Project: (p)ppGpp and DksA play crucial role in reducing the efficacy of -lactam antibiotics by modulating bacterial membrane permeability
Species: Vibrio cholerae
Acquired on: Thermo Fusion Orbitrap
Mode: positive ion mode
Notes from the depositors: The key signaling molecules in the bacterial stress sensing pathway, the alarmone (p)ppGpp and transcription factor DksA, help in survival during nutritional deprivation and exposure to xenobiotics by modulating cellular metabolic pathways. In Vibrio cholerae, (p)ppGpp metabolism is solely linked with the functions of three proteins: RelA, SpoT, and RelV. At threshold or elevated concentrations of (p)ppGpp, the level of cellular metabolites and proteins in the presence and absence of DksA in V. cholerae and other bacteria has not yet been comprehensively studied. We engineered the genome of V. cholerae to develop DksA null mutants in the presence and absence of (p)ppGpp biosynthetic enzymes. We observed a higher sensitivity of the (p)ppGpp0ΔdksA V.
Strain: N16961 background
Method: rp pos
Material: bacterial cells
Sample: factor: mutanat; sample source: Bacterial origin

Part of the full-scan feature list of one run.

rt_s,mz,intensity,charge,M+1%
362,237.0793,3.3e4,-,-
362,247.0747,1.8e4,-,-
362,165.0909,1.6e4,-,-
362,344.1816,1.3e4,-,-
362,171.1013,7.3e3,-,-
362,151.0753,7.2e3,-,-
362,251.2007,5.3e3,-,-
362,194.1468,4.1e3,-,-
364,207.0628,4.9e4,-,-
364,300.2000,3.0e4,-,-
364,261.1445,1.9e4,-,-
364,217.1070,7.3e3,-,-
364,374.2287,7.3e3,-,-
364,208.1777,6.5e3,-,-
364,255.2683,4.4e3,-,-
366,305.1571,4.4e4,-,-
366,283.1752,3.7e4,-,-
366,138.0550,1.6e4,-,-
366,382.1610,9.5e3,-,-
366,227.1755,7.5e3,-,-
366,195.1380,6.9e3,-,-
366,227.2370,5.2e3,-,-
366,129.0543,5.1e3,-,-
366,225.1480,4.6e3,-,-
368,519.1389,1.5e4,-,-
368,149.9974,8.7e3,-,-
368,171.1015,7.0e3,-,-
368,421.3222,6.5e3,-,-
368,181.0020,5.6e3,-,-
368,284.9287,5.5e3,-,-
368,226.1591,5.5e3,-,-
368,211.1329,4.6e3,-,-
368,270.2510,3.7e3,-,-
369,447.2400,2.4e4,-,-
369,109.0761,9.7e3,-,-
369,431.2502,9.4e3,-,-
369,173.0288,8.2e3,-,-
369,116.0166,5.6e3,-,-
369,151.9746,4.8e3,-,-
369,171.1744,4.5e3,-,-
